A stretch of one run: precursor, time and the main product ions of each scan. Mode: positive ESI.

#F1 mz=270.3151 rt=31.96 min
large: 57.0520, 71.0546, 234.2364, 252.1841, 253.2908
medium: 97.1340, 226.1952
small: 69.0482, 115.1504, 123.0439, 147.0891, 156.0883, 168.1942, 173.1364, 200.2380, 208.2515, 212.1811, 235.1798

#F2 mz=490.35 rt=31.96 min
large: 377.1876, 378.1906, 434.2539
medium: 206.1616, 233.1538, 234.1570, 252.1670, 253.1689, 321.1253, 322.1278, 433.2506
small: 123.1178, 165.1651, 205.1580, 207.1404, 235.1591, 251.1646, 430.4047

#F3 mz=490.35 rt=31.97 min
large: 434.2752, 473.3959
medium: 433.3247, 455.4355, 472.5569
small: 151.1481, 273.1554, 329.2597, 347.2729, 377.3178, 378.1775, 432.5163, 434.8933, 454.6545, 474.3861

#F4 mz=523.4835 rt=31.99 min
large: 505.4275
medium: 435.4642, 463.4550, 465.4531, 467.4185, 477.4525, 487.4025, 506.4710
small: 123.1264, 267.2709, 295.2803, 347.3653, 391.3670, 409.3052, 410.3834, 411.4238, 449.4085, 491.4829

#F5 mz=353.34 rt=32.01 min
large: 109.1010, 353.3394
medium: 95.0851, 97.1009, 107.0853, 111.1166, 121.1011, 123.1167, 125.0959, 125.1323, 135.1167, 137.1325, 149.1324, 151.1480, 163.1478, 191.1796, 317.3200, 335.3324

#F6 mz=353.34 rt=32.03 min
large: 191.1578, 317.3434, 335.2921
medium: 95.1342, 97.0748, 109.1000, 123.1274, 125.0947, 137.1733, 149.0921, 151.1169, 165.2095, 177.1719, 207.2603, 233.2613, 277.3173, 297.1838, 336.2841

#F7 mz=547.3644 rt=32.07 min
large: 529.4756, 530.4308
medium: 475.2740, 487.4961, 489.4020, 491.3460, 528.4833
small: 419.2380, 435.4449, 447.4073, 458.4425, 473.3926, 485.4918, 490.2321, 501.5261, 503.4447, 511.5629, 515.4367

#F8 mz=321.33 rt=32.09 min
large: 265.0352, 303.2592
medium: 95.0832, 109.1073, 111.0854, 123.0667, 125.0715, 137.1195, 151.1127, 163.1734, 165.2166, 177.1390, 195.1573, 205.1611, 219.1798, 251.2359, 266.0427, 304.2033

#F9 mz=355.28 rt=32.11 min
large: 242.1892, 243.2499, 299.1772, 327.3876, 337.3505
medium: 113.1351, 131.1279, 155.1684, 171.2027, 233.2462, 253.3042, 267.2149, 271.2462, 281.3229, 285.2094, 295.2295, 319.3704
small: 257.1816

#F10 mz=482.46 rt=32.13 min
large: 427.1426, 447.4032, 464.4595, 465.4308, 482.4579
medium: 183.2118, 255.1974, 369.4286, 422.4245, 423.4121, 436.4569, 437.3809, 463.6588
small: 123.1292, 171.1619, 353.3708, 408.4295, 435.3518

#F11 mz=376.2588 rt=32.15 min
large: 321.1664, 358.4132
medium: 265.1194, 293.1438, 302.3100, 320.2849, 357.6789, 359.3020
small: 99.1272, 113.0634, 123.1438, 149.1679, 190.0252, 264.2433, 303.1938, 318.3304, 340.3695, 341.2711

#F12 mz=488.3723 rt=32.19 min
large: 205.1588, 209.1534, 233.1535, 251.1642
medium: 109.1008, 135.0803, 149.0959, 149.1326, 163.1482, 165.1638, 177.0912, 181.0861, 187.1477, 191.1429, 195.1380, 215.1429, 345.2053, 453.3355

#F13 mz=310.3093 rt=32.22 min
large: 275.3165, 293.2918
medium: 170.1628, 184.1990, 198.1727, 212.2336, 226.2391, 240.2232, 254.2761
small: 81.0532, 123.0982, 125.1084, 135.0928, 142.0430, 149.1221, 163.1729, 177.2083, 268.3028

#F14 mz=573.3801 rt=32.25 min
large: 555.4918
medium: 270.3245, 515.4718, 517.3482, 554.7676, 556.4831
small: 235.0811, 249.2106, 287.3549, 443.2711, 447.4904, 499.3436, 510.6226, 513.3431, 516.3622, 527.6103, 537.5953, 538.5008

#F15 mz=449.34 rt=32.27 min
large: 431.3999
medium: 123.0793, 165.1384, 389.3314, 391.4080, 392.4458, 393.3113
small: 109.1399, 137.1343, 151.1700, 193.1098, 221.1715, 336.3761, 349.3293, 375.2469, 403.4226, 421.4655, 432.3384

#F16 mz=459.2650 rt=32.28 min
large: 347.1404, 403.2032
medium: 291.0781, 366.4091, 459.2651
small: 91.0538, 197.0362, 212.2373, 367.4115

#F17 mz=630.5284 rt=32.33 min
large: 518.4512
medium: 475.4612, 476.4438, 519.4069
small: 270.2958, 363.2911, 364.3619, 477.5064, 501.5767, 517.7576, 558.6217, 612.6252, 613.4736, 615.6094

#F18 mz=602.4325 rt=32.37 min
large: 515.3962, 583.7795, 584.6189, 585.4788
medium: 313.3292, 489.2781, 490.4307, 526.6603, 529.4693, 542.4106, 543.6391, 544.5187, 546.4859, 557.5289, 567.5201, 593.6217
small: 570.6525, 582.8518

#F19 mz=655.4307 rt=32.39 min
large: 638.3354
medium: 328.3744, 599.4230, 637.4437
small: 271.2874, 281.2733, 343.4203, 370.4424, 521.6261, 529.4691, 543.3691, 567.5106, 579.5097, 581.4840, 595.6044, 597.5710, 598.7751, 619.5396

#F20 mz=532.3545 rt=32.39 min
large: 364.1695, 419.1964, 420.2004, 476.2608
medium: 292.2026, 293.2061, 363.1640, 513.4238
small: 123.1167, 213.0314, 225.8063, 307.1104, 308.1145, 378.1895, 457.3603, 458.2878, 514.4188, 516.4040

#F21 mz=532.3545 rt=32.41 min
large: 476.2943, 514.4550
medium: 420.2834, 475.3509, 515.3926
small: 270.3086, 293.3376, 377.3033, 419.0516, 458.4077, 472.4701, 474.5574, 477.3212, 487.4650, 496.5017, 497.4577, 513.6682

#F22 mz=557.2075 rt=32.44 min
large: 501.3093, 540.0083
medium: 183.1755, 340.0776, 538.3806
small: 295.2094, 445.2234, 452.4811, 499.5982, 500.4856, 525.4939, 540.7485, 548.9746

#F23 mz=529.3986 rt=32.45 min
large: 417.2185, 473.2810
medium: 211.0518, 267.1143, 361.1564

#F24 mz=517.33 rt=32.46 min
large: 404.2065, 405.2094, 461.2733
medium: 227.2007, 348.1440, 349.1467, 387.2079, 403.2030, 443.2706, 460.2688
small: 310.2817, 331.1453, 347.1414, 459.2652, 499.3310

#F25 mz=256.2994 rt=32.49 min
large: 203.1726, 221.2544, 238.2796, 239.2629
medium: 137.1665, 157.1691, 195.1476, 196.1639, 197.2265, 201.1774
small: 139.1399, 143.1428, 144.1435, 155.1551, 169.1516, 170.2219, 187.1313, 214.1998

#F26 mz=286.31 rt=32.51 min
large: 268.3088
medium: 269.3342
small: 155.9754, 160.1477, 168.2178, 177.2160, 187.2233, 213.1111, 231.1989, 233.2794, 241.2668, 243.1783, 244.1490, 244.9521, 254.1858, 259.2917, 269.9569

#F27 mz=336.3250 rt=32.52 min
large: 301.2886, 319.2993, 336.3261
medium: 95.0852, 97.1008, 98.0961, 109.1010, 111.1166, 114.0913, 121.1010, 123.1166, 128.1069, 135.1167, 137.1324, 142.1225, 149.1325
small: 175.1480, 184.1698

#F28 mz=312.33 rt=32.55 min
large: 257.1303, 294.2396
medium: 95.1318, 240.2810, 252.2533, 254.2542, 255.2611, 284.2960, 295.2676
small: 83.0355, 123.1255, 139.1753, 151.0895, 164.0761, 183.1168, 185.1954, 201.0445, 227.0876

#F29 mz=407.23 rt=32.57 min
large: 182.9725, 295.0740, 389.4005
medium: 109.1063, 123.1110, 137.0884, 165.0759, 277.1204, 349.3261, 351.3428, 371.4559, 388.3699
small: 95.1068, 191.1815, 249.2058, 281.2595, 361.4129, 365.2757

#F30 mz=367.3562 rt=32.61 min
large: 349.3722
medium: 123.1470, 283.3500, 309.3421, 311.1720, 331.3913, 350.3624
small: 97.1304, 125.1091, 151.1721, 163.2135, 181.1990, 191.1812, 205.2587, 207.1922, 307.2065, 321.3232, 339.3675

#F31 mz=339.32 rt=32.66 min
large: 303.3640, 321.3524
medium: 95.0839, 111.1335, 137.1654, 283.1922
small: 109.0504, 149.1753, 151.1320, 165.2081, 199.1849, 221.2576, 241.2508, 255.2683, 265.2487, 267.2588, 269.3279, 322.3907

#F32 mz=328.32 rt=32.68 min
large: 298.3141
medium: 300.3253, 310.3064, 311.3083
small: 72.0644, 184.1574, 212.1760, 251.0573, 253.0959, 268.2827, 272.2357, 282.2730, 292.3136

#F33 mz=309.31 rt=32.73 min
large: 109.1267, 291.2679
medium: 95.1327, 97.0853, 111.1515, 123.1195, 125.1272, 151.1385, 165.1836, 193.2454, 221.2604, 225.2468, 249.1313, 251.2695, 253.3138, 273.3358, 277.2926, 292.3500

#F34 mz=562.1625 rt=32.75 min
large: 543.5106, 544.4629
medium: 270.2310, 361.2077, 450.4992, 475.4327, 476.3534, 501.4473, 502.4521, 503.4169, 504.5025, 505.4607, 517.4321, 526.6838, 530.4722, 545.4299, 553.5355
small: 527.5274

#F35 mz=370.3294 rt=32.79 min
large: 352.3402
medium: 310.3422, 323.3510, 324.3445, 328.3174, 334.3150, 340.3976, 353.3786
small: 80.9840, 95.1319, 97.1108, 109.0688, 111.0899, 123.1606, 244.0709, 335.3200, 338.3547, 339.3784

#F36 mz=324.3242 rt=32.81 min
large: 257.2523, 289.2716, 307.2473, 324.3289
medium: 109.1391, 123.0949, 135.1006, 137.1224, 177.2283, 255.2631, 267.2043, 269.2520, 283.3556, 293.3431, 308.3089
small: 97.1019, 149.1788, 280.2393

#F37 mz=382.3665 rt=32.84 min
large: 354.3728
medium: 323.3307, 382.3687
small: 95.0852, 97.1008, 109.1011, 116.0704, 123.1167, 284.2948, 322.3463, 336.3617, 352.3571, 364.3325, 364.3481

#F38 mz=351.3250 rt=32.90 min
large: 95.0852, 97.1009, 109.1011, 111.1167, 113.0595, 123.1168, 137.1325, 141.0910, 151.1481, 165.1273, 165.1639, 179.1432, 179.1795, 183.1380, 207.1744, 249.2215, 333.3151, 351.3235

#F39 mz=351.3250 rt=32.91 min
large: 333.3029
medium: 123.1107, 137.1084, 151.0835, 165.1315, 183.1252, 197.1386, 207.1703, 211.1549, 221.2198, 225.1666, 239.1663, 249.2257, 253.1916, 267.2391, 281.2141, 305.3194, 315.2906

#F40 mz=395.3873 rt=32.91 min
large: 95.0852, 97.1008, 109.1010, 111.1166, 123.1167, 125.1323, 137.1324, 149.1326, 151.1480, 165.1637, 191.1794, 395.3878
medium: 127.1117, 135.1168, 163.1481, 193.1947, 233.2262, 377.3777

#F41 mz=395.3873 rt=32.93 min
large: 151.1004, 377.3865
medium: 95.1034, 97.1049, 109.1202, 111.0785, 123.1005, 137.0936, 165.1667, 179.1794, 191.2075, 193.2439, 233.2168, 267.3157, 293.3262, 335.3933, 351.4115, 359.4106

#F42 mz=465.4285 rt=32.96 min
large: 95.0852, 97.1008, 109.1010, 111.0803, 111.1166, 121.1009, 123.1167, 137.0960, 137.1324, 151.1480, 163.1481, 447.4204
medium: 135.1167, 139.1116, 149.1323, 165.1638, 177.1637, 191.1794

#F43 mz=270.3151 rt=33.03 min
large: 57.0170, 228.2903, 234.1637, 252.2009, 253.1868
medium: 123.1364, 143.9166, 163.1252, 168.1718, 180.1177, 192.1874, 195.1423, 210.1715, 224.2357, 235.2907, 242.1599, 255.0715
small: 199.2432

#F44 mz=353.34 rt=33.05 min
large: 109.1010, 353.3385
medium: 95.0852, 97.1008, 107.0853, 111.1167, 121.1011, 123.1167, 125.0960, 125.1323, 135.1169, 137.1324, 149.1324, 151.1481, 163.1479, 191.1795, 317.3198, 335.3319

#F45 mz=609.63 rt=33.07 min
large: 227.2001, 283.2619, 553.3073, 591.3575
medium: 100.0104, 123.0403, 135.0804, 172.8281, 182.0791, 255.2317, 310.2702, 321.9730, 355.0707, 377.3558, 479.2329, 497.2469, 535.2947, 590.6064

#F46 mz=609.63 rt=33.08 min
large: 312.3443
medium: 298.2981, 355.0853, 553.2737, 554.2690, 591.5563, 592.5526, 598.1205
small: 227.2624, 255.3109, 283.2121, 497.3783, 535.4321, 546.5858, 549.5950, 551.4600, 573.4535, 577.4426

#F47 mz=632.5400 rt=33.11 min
large: 519.4764, 520.4352
medium: 364.3244, 476.4550, 477.4578, 518.4669
small: 365.3880, 390.4015, 475.5685, 478.4523, 502.4971, 503.4203, 521.4335, 559.6207, 614.5359, 615.5062, 616.5566, 617.5337

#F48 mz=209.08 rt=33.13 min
large: 148.9958, 167.0346, 191.0430
medium: 163.2116
small: 111.1300, 121.0467, 123.1646, 125.1273, 137.0893, 147.0944, 151.1833, 165.1681, 168.1115, 181.2220, 192.0110

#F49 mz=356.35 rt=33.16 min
large: 338.3418, 356.3545
medium: 282.2791
small: 104.0340, 184.2057, 212.2366, 243.2511, 270.3156, 282.3156, 284.3301, 286.0116, 295.2993, 296.2901, 296.3301, 314.3425, 326.3423, 328.3581, 339.3229

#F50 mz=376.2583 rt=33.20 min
large: 207.0840, 208.0954, 263.2536, 264.1556, 293.2235, 320.2939, 358.3346, 359.2391
medium: 97.1348, 109.1506, 123.1592, 157.1583, 294.2541, 302.1633, 313.1945, 319.3581, 341.1562, 357.3904

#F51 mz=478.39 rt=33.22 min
large: 460.4859, 461.3827
medium: 300.3651, 365.3287, 442.3632, 459.5122
small: 123.1556, 152.1471, 346.9650, 349.4267, 391.4064, 405.3517, 419.4697, 420.4684, 422.3467, 432.5060, 433.4920, 443.4956

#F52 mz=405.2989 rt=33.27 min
large: 247.1495, 261.1099, 289.1316, 387.3196
medium: 85.0990, 113.1120, 123.1124, 127.1070, 149.0581, 265.1636, 275.2296, 279.3171, 293.2831, 307.1635, 321.2860, 347.3264, 349.3797, 388.2732

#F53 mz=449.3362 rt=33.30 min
large: 431.3872
medium: 123.1495, 165.1347, 389.3849, 391.4039, 393.2472, 413.4102, 432.2957
small: 109.1182, 111.1198, 125.1494, 193.1138, 307.2924, 373.3755, 375.3395, 392.3431, 403.4310, 421.3442

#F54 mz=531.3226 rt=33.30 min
large: 363.1649, 419.1980, 475.2602
medium: 292.2021, 307.1096
small: 213.0312, 269.0936, 293.2057, 307.0728, 377.1866, 401.1991, 457.2886, 512.4208, 513.4243, 516.4014, 531.3169

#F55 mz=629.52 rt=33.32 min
large: 517.3969, 629.5222
medium: 431.3363, 475.3994, 543.4611
small: 363.2740, 364.2812, 388.2813, 444.3447, 461.3344, 487.3990, 500.4061, 555.4614, 556.4689, 557.4762, 573.4611, 599.5228, 614.4985

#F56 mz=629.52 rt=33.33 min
large: 517.4158, 518.3910
medium: 431.3087, 461.3097, 475.4023, 476.4119, 487.4042, 543.4825
small: 342.3206, 363.2748, 364.2835, 501.4713, 556.5740, 558.4940, 599.5186, 611.5169, 612.5131, 615.5451

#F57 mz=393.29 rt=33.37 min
large: 281.1442, 335.3627, 375.3347, 376.2720
medium: 113.1019, 123.1635, 149.0240, 150.0402, 151.1120, 165.0971, 280.1784, 337.2849, 351.3582
small: 71.0825, 167.1130, 207.2263, 263.1423, 279.2485

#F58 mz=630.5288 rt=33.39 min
large: 630.5301
medium: 518.4051, 519.4083
small: 363.2740, 364.2808, 475.3997, 476.4064, 477.4093, 615.5067

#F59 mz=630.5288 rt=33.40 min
large: 518.4880, 519.4137
medium: 475.4607, 476.4623, 477.4714
small: 363.3304, 364.3523, 432.4140, 501.4966, 502.5330, 544.5443, 558.5579, 559.5277, 615.5616, 616.5423

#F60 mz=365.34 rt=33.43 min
large: 95.0852, 109.1010, 113.0597, 123.1167, 137.1325, 151.1481, 365.3426
medium: 97.1009, 111.1166, 123.0806, 137.0959, 151.1119, 155.1069, 165.1636, 179.1433, 179.1794, 323.3318, 347.3305

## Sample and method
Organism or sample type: Homo sapiens
Mass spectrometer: LTQ Orbitrap Velos
Study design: Primary human microvascular endothelial cells were infected with icMERS-CoV or mock-treated, and lipids were profiled over a 0 to 48 h time course. The design compares infected cells with time-matched mock controls to capture the host lipidome response.
Run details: method: lipidomics, positive mode, HSS T3 column, LTQ Orbitrap Velos; time: 48 h; extract: MPLEx chloroform phase (lipids); treatment: icMERS-CoV infection; material: primary human microvascular endothelial cells
Project: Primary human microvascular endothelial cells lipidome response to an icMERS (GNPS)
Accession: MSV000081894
